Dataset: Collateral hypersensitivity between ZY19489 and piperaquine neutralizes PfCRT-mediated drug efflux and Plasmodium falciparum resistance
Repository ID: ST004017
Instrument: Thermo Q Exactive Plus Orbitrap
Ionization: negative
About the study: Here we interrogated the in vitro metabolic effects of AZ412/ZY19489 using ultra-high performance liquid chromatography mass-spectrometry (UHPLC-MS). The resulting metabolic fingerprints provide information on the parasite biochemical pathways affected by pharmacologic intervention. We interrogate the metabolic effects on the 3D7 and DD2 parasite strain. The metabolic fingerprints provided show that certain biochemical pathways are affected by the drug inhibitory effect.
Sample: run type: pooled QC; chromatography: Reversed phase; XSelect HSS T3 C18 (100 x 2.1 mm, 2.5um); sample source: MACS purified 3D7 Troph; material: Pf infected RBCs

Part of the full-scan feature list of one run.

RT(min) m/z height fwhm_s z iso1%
11.53 339.041 1.4e5 6 1 8
11.56 160.936 3.4e5 169 - -
11.56 159.939 9.0e4 136 - -
11.56 204.943 7.9e4 184 - -
11.56 158.026 7.4e4 4 - -
11.58 261.039 4.7e5 6 1 7
11.59 259.023 7.9e4 8 - -
11.61 248.034 7.5e4 6 - -
11.61 330.230 6.1e4 179 1 18
11.62 210.151 3.0e5 8 1 13
11.64 202.988 6.1e5 4 - -
11.64 209.005 6.4e4 178 - -
11.69 299.007 3.4e5 24 - -
11.69 201.026 9.9e4 19 1 13
11.70 374.993 1.0e5 13 1 11
11.71 284.991 1.7e5 24 1 8
11.71 188.972 1.1e5 26 - -
11.72 234.976 1.2e5 32 - -
11.72 195.034 8.7e4 6 - -
11.73 220.996 8.1e4 21 - -
11.75 219.088 2.5e5 33 - -
11.82 171.103 6.8e5 6 - -
11.84 143.035 8.3e4 6 - -
11.97 202.988 4.8e5 22 - -
12.00 218.104 9.4e4 56 1 13
12.01 265.091 7.3e4 6 - -
12.02 214.182 6.4e5 21 - -
12.02 159.067 4.3e5 7 1 8
12.07 116.036 1.1e5 59 - -
12.13 219.088 3.8e5 40 - -
12.13 262.130 7.1e4 38 - -
12.14 152.020 8.0e4 77 - -
12.14 209.059 6.5e4 45 - -
12.26 173.082 4.2e5 40 - -
12.29 155.035 1.1e5 5 - -
12.33 151.040 1.2e5 7 - -
12.36 232.120 2.2e5 146 - -
12.36 153.016 1.1e5 76 - -
12.38 214.182 6.5e5 10 - -
12.38 245.035 1.5e5 48 1 11
12.42 197.023 6.0e4 71 - -
12.52 177.077 1.5e5 33 - -
12.54 141.056 2.9e5 43 1 8
12.56 207.049 6.1e4 23 - -
12.63 172.098 4.9e5 59 - -
12.63 219.088 1.8e5 22 - -
12.63 204.125 9.8e4 114 - -
12.64 195.027 1.2e5 71 - -
12.67 247.058 1.1e5 6 - -
12.72 246.172 1.9e5 243 - -
12.72 168.067 1.0e5 86 - -
12.74 219.144 1.2e5 13 - -
12.75 169.049 5.2e5 31 - -
12.76 131.035 3.9e5 7 1 7
12.76 275.089 1.3e5 7 1 9
12.78 214.182 6.5e5 21 - -
12.78 194.031 1.3e5 69 - -
12.79 200.166 1.3e5 46 - -
12.79 179.015 7.2e4 82 - -
12.80 169.049 5.5e5 23 1 7
12.80 172.098 5.3e5 40 - -
12.80 147.047 7.5e4 124 - -
12.80 155.033 7.0e4 48 - -
12.84 151.020 1.1e5 67 - -
12.84 221.024 8.5e4 55 - -
12.84 150.024 8.5e4 71 - -
12.84 159.030 7.0e4 10 - -
12.84 239.034 6.9e4 61 - -
12.84 261.073 6.0e4 9 - -
12.85 220.027 1.0e5 60 - -
12.85 238.038 8.3e4 61 - -
12.85 196.027 5.9e4 68 - -
12.90 182.046 6.5e4 6 - -
12.91 138.056 3.5e5 6 1 7
12.91 257.040 1.7e5 8 1 9
12.91 173.046 1.1e5 6 - -
12.92 351.080 1.5e5 5 - -
12.92 373.062 9.4e4 5 - -
12.92 274.962 6.8e4 6 - -
12.92 133.034 6.2e4 6 1 18
12.93 161.046 2.4e5 7 1 6
12.94 247.058 1.4e5 6 1 13
12.94 161.082 8.3e4 10 - -
12.96 363.036 3.4e5 6 1 11
12.97 147.030 2.2e5 8 1 5
12.98 261.042 1.1e5 46 - -
12.99 157.087 6.8e5 212 - -
12.99 218.032 1.8e5 62 - -
12.99 219.088 1.8e5 15 - -
12.99 219.028 1.4e5 65 - -
12.99 263.035 1.2e5 44 - -
12.99 219.144 1.0e5 18 - -
12.99 217.035 9.4e4 60 - -
12.99 151.023 9.1e4 171 - -
13.00 262.039 1.7e5 48 - -
13.01 165.039 7.7e4 66 - -
13.11 187.062 1.3e5 11 1 9
13.11 202.022 8.2e4 8 - -
13.11 158.015 7.5e4 8 - -
13.12 115.004 3.9e5 6 1 4
13.12 245.032 1.4e5 7 - -
13.12 291.032 1.2e5 8 - -
13.13 246.029 5.8e5 8 1 6
13.13 159.011 2.9e5 7 1 5
13.13 203.018 1.6e5 8 - -
13.13 290.036 1.3e5 7 - -
13.13 215.018 5.8e4 6 - -
13.17 147.030 5.5e5 4 1 6
13.17 219.088 1.6e5 3 - -
13.19 260.044 1.1e5 6 - -
13.21 145.051 4.2e5 7 1 7
13.23 157.051 7.2e4 14 - -
13.25 195.027 1.1e5 13 - -
13.27 411.128 7.4e4 6 - -
13.27 152.020 6.0e4 46 - -
13.28 202.109 1.2e5 22 - -
13.28 219.144 8.9e4 12 - -
13.29 165.039 7.4e4 27 - -
13.30 179.015 6.5e4 46 - -
13.31 147.067 8.5e4 16 - -
13.33 174.957 4.6e5 24 - -
13.34 258.208 1.0e5 20 1 15
13.35 634.132 1.1e5 8 1 13
13.35 655.111 6.5e4 9 - -
13.36 112.041 1.1e5 11 - -
13.36 262.130 6.7e4 27 - -
13.37 218.065 1.3e5 11 - -
13.38 217.003 6.8e5 3 - -
13.38 633.128 4.5e5 8 - -
13.38 649.093 5.9e4 8 1 26
13.39 305.069 5.8e5 8 2 22
13.39 528.269 3.9e5 8 1 21
13.39 275.089 1.6e5 7 1 10
13.40 231.063 1.1e5 6 - -
13.41 131.035 1.3e5 9 - -
13.41 245.078 6.6e4 6 - -
13.42 188.057 8.0e4 6 - -
13.44 117.056 2.2e5 23 1 6
13.44 554.125 1.2e5 7 1 18
13.49 338.067 2.1e5 6 1 10
13.49 171.067 1.0e5 18 - -
13.50 219.144 8.7e4 6 - -
13.51 228.197 3.3e5 24 1 15
13.53 259.130 1.4e5 6 1 13
13.53 354.062 7.3e4 6 - -
13.54 161.046 1.9e5 7 - -
13.54 219.144 8.1e4 3 - -
13.54 239.130 5.9e4 11 - -
13.56 376.137 6.4e4 6 - -
13.57 166.997 1.8e5 6 - -
13.57 154.088 1.8e5 27 - -
13.57 259.025 1.0e5 6 - -
13.57 258.029 7.8e4 6 - -
13.57 313.019 6.2e4 5 - -
13.58 157.087 6.8e5 32 - -
13.58 112.986 2.9e5 10 - -
13.58 177.020 6.1e4 10 - -
13.59 145.051 4.6e5 12 1 7
13.64 245.035 8.3e4 53 - -
13.70 242.213 8.3e4 17 - -
13.71 157.087 6.9e5 18 - -
13.71 305.070 3.3e5 3 - -
13.71 220.027 1.1e5 45 - -
13.71 219.144 9.3e4 6 - -
13.71 221.024 8.9e4 44 1 17
13.71 190.055 7.3e4 6 - -
13.71 239.034 6.6e4 45 - -
13.76 161.082 3.3e5 11 1 8
13.77 219.144 8.8e4 9 - -
13.77 165.039 6.6e4 17 - -
13.80 262.039 2.4e5 32 - -
13.80 130.051 9.2e4 11 - -
13.80 265.084 6.0e4 6 - -
13.81 219.028 2.2e5 21 - -
13.81 382.102 2.1e5 6 1 14
13.81 260.151 8.9e4 30 1 15
13.82 261.042 1.7e5 20 - -
13.82 306.046 6.3e4 29 - -
13.83 402.012 1.0e5 6 - -
13.84 147.030 9.3e4 12 - -
13.84 238.038 7.9e4 32 - -
13.85 604.072 1.9e5 6 1 16
13.86 275.018 4.3e5 8 1 7
13.86 263.035 1.6e5 21 - -
13.86 157.051 9.9e4 6 - -
13.87 217.035 1.4e5 20 - -
13.87 587.031 1.2e5 6 1 20
13.88 194.031 1.1e5 46 1 16
13.88 203.035 7.8e4 20 - -
13.89 218.032 2.8e5 20 - -
13.89 131.014 5.9e4 46 - -
13.90 360.972 7.0e4 3 - -
13.91 115.004 9.4e4 5 - -
13.91 153.016 8.0e4 47 - -
13.92 369.000 1.2e5 5 - -
13.92 271.119 9.7e4 5 - -
13.92 741.014 8.7e4 7 - -
13.92 191.057 6.6e4 6 - -
13.93 200.953 6.9e5 2 - -
13.93 226.145 5.9e5 35 - -
13.93 174.933 1.0e5 2 - -
13.94 290.968 7.7e4 6 - -
13.94 268.133 7.6e4 14 - -
13.95 138.971 2.5e5 3 - -
13.95 209.986 2.0e5 5 - -
13.95 368.936 1.5e5 6 - -
13.95 166.015 1.1e5 5 - -
13.95 782.041 7.9e4 5 - -
13.95 239.129 7.1e4 107 - -
13.96 548.868 5.0e5 20 - -
13.96 214.969 4.4e5 3 - -
13.96 174.895 1.7e5 2 - -
13.96 212.978 1.7e5 5 - -
13.96 526.864 1.2e5 3 - -
13.96 378.965 7.5e4 3 - -
13.97 174.953 6.8e5 3 - -
13.97 690.919 2.5e5 4 - -
13.97 174.950 2.2e5 7 - -
13.97 174.979 2.0e5 8 - -
13.97 305.070 1.4e5 4 2 24
13.97 213.973 1.4e5 16 - -
13.97 801.824 1.2e5 11 - -
13.97 712.880 1.2e5 5 - -
13.97 740.798 8.6e4 12 - -
13.97 254.104 8.2e4 9 - -
13.97 285.020 6.9e4 4 - -
13.97 721.824 6.6e4 10 - -
13.98 536.915 6.9e5 6 1 8
13.98 274.982 4.9e5 6 1 9
13.98 199.957 4.5e5 16 - -
13.98 174.974 3.0e5 3 - -
13.98 724.833 2.1e5 19 - -
13.98 297.135 1.6e5 7 1 19
13.98 388.869 1.4e5 20 - -
13.98 625.859 1.3e5 13 - -
13.98 174.967 1.2e5 3 - -
13.98 542.857 1.2e5 7 - -
13.98 384.904 1.1e5 12 - -
13.98 350.971 1.1e5 3 - -
13.98 951.905 1.1e5 6 - -
13.98 186.936 9.0e4 7 - -
13.98 709.840 8.8e4 8 - -
13.98 462.862 8.2e4 6 - -
13.98 383.908 6.9e4 9 - -
13.98 827.879 6.7e4 6 - -
13.98 794.826 6.2e4 7 - -
13.99 174.940 4.1e5 3 - -
13.99 350.910 3.8e5 5 - -
13.99 827.378 2.9e5 7 - -
13.99 350.875 1.5e5 3 - -
13.99 174.964 1.4e5 7 - -
13.99 350.852 1.3e5 9 - -
13.99 350.906 1.2e5 5 - -
13.99 350.988 1.1e5 7 - -
13.99 350.903 9.2e4 4 - -
13.99 927.339 8.4e4 4 - -
13.99 351.100 7.5e4 2 - -
13.99 832.003 7.0e4 7 - -
13.99 978.775 6.8e4 6 - -
13.99 350.942 6.2e4 7 - -
14.00 626.847 3.8e5 6 1 9
14.00 174.627 1.5e5 6 - -
14.00 943.391 1.1e5 5 - -
14.00 890.793 8.9e4 6 - -
14.00 633.842 8.4e4 5 - -
14.00 175.287 7.2e4 7 - -
14.01 357.911 5.7e5 10 - -
14.01 614.868 4.9e5 8 1 11
14.01 127.578 4.9e5 10 - -
14.01 710.836 2.9e5 10 - -
14.01 714.830 2.8e5 5 1 9
14.01 450.883 2.3e5 7 - -
14.01 915.360 2.3e5 6 1 17
14.01 739.395 2.2e5 7 - -
14.01 966.797 2.0e5 6 - -
14.01 533.875 1.9e5 9 - -
14.01 755.762 1.7e5 9 - -
14.01 713.842 1.6e5 12 - -
14.01 802.812 1.5e5 5 - -
14.01 564.833 1.2e5 15 - -
14.01 651.413 1.1e5 7 - -
14.01 889.806 9.9e4 9 - -
14.01 465.359 8.8e4 14 - -
14.01 729.307 7.9e4 7 - -
14.01 879.317 7.7e4 6 2 146
14.01 565.320 6.6e4 9 - -
14.02 579.797 3.6e5 12 - -
14.02 246.062 2.9e5 6 1 13
14.02 902.773 2.3e5 6 - -
14.02 703.353 1.4e5 6 - -
14.02 791.335 1.2e5 6 2 93
14.02 357.156 9.8e4 8 - -
14.02 855.409 9.2e4 6 - -
14.02 362.900 6.6e4 9 - -
14.02 817.288 6.3e4 6 - -
14.02 931.727 6.1e4 7 - -
14.02 715.332 6.0e4 5 2 44
14.03 538.865 3.7e5 6 - -
14.03 264.952 2.8e5 8 - -
14.03 139.040 9.6e4 6 - -
14.03 392.878 7.3e4 13 - -
14.03 477.339 6.8e4 11 - -
14.04 553.341 1.5e5 10 - -
14.04 986.406 1.3e5 5 - -
14.04 641.324 1.3e5 7 - -
14.04 545.859 6.2e4 11 - -
14.05 174.940 4.1e5 3 - -
14.05 174.981 3.1e5 10 - -
14.05 350.874 1.4e5 3 - -
14.05 350.991 1.1e5 8 - -
14.05 898.425 8.8e4 7 2 54
14.05 810.443 7.3e4 6 - -
14.05 156.932 5.9e4 8 - -
14.05 615.370 5.9e4 7 2 89
14.05 201.041 5.9e4 9 - -
14.06 918.034 3.3e5 6 1 28
14.06 174.973 3.0e5 2 - -
14.06 350.967 9.9e4 2 - -
14.06 175.021 6.0e4 3 - -
14.07 742.070 5.9e5 6 1 28
14.07 274.883 5.3e5 12 - -
14.07 202.949 9.7e4 15 - -
14.07 478.010 7.1e4 5 - -
14.08 275.018 2.0e5 5 - -
14.08 189.077 1.7e5 8 - -
14.10 174.954 6.9e5 5 - -
14.11 320.979 1.2e5 6 - -
14.11 588.076 7.7e4 6 - -
14.12 174.981 1.6e5 11 - -
14.12 246.956 8.7e4 10 - -
14.13 136.077 1.9e5 16 - -
14.13 166.975 1.1e5 5 - -
14.14 372.904 5.7e5 46 - -
14.14 402.996 3.6e5 5 1 10
14.14 159.067 2.4e5 19 1 10
14.14 232.047 1.2e5 6 - -
14.15 196.939 6.3e5 65 - -
14.15 442.018 1.2e5 6 - -
14.15 578.960 6.9e4 6 - -
14.16 288.968 1.4e5 12 - -
14.16 287.971 1.1e5 11 - -
14.16 244.960 8.2e4 15 - -
14.17 201.077 4.5e5 7 1 11
14.17 299.235 6.6e4 14 - -
14.18 191.020 6.7e5 13 1 7
14.18 174.941 1.2e5 9 - -
14.18 174.983 8.1e4 4 - -
14.18 168.991 5.9e4 5 - -
14.19 194.928 6.8e5 2 - -
14.20 302.046 3.2e5 5 1 13
14.20 381.073 6.3e4 5 - -
14.20 198.992 6.1e4 5 - -
14.21 440.134 1.1e5 6 1 24
14.21 266.959 5.8e4 4 - -
14.22 174.895 6.7e4 13 - -
14.23 226.145 5.8e5 92 - -
14.24 196.924 5.5e5 6 - -
14.24 338.990 2.1e5 8 - -
14.24 624.854 1.8e5 6 - -
14.24 474.035 1.3e5 7 - -
14.24 196.932 9.5e4 6 - -
14.24 558.066 9.1e4 7 - -
14.24 175.020 6.7e4 7 - -
14.24 344.030 5.9e4 5 - -
14.24 139.971 5.9e4 7 - -
14.25 115.040 6.7e5 10 1 7
14.25 184.974 2.4e5 6 - -
14.25 140.967 2.4e5 6 - -
14.25 396.038 1.9e5 5 1 11
14.25 196.886 1.5e5 6 - -
14.25 470.871 1.0e5 7 - -
14.25 195.927 9.6e4 5 - -
14.25 370.892 9.2e4 4 - -
14.25 202.109 6.1e4 14 - -
14.25 176.917 5.9e4 5 - -
14.26 294.907 1.4e5 7 - -
14.26 183.978 1.3e5 6 - -
14.26 199.062 6.2e4 11 - -
14.27 112.041 7.7e4 8 - -
14.29 176.936 9.2e4 7 - -
14.30 176.926 1.0e5 5 - -
14.32 342.940 5.1e5 5 1 5
14.32 203.057 1.7e5 9 1 10
14.33 334.959 1.4e5 5 - -
14.33 192.972 1.1e5 5 - -
14.33 518.904 8.4e4 5 - -
14.34 154.966 2.2e5 5 - -
14.35 256.960 1.6e5 65 - -
14.37 191.093 5.5e5 27 - -
14.37 174.962 1.0e5 7 - -
14.37 174.933 7.9e4 5 - -
14.38 279.107 1.7e5 8 - -
14.38 215.093 7.1e4 13 - -
14.39 174.086 1.3e5 14 - -
14.39 278.111 8.8e4 7 - -
14.39 153.056 6.9e4 8 - -
14.40 185.082 1.2e5 21 - -
14.40 174.962 1.2e5 4 - -
14.41 174.982 6.5e4 6 - -
14.42 156.067 7.8e4 21 - -
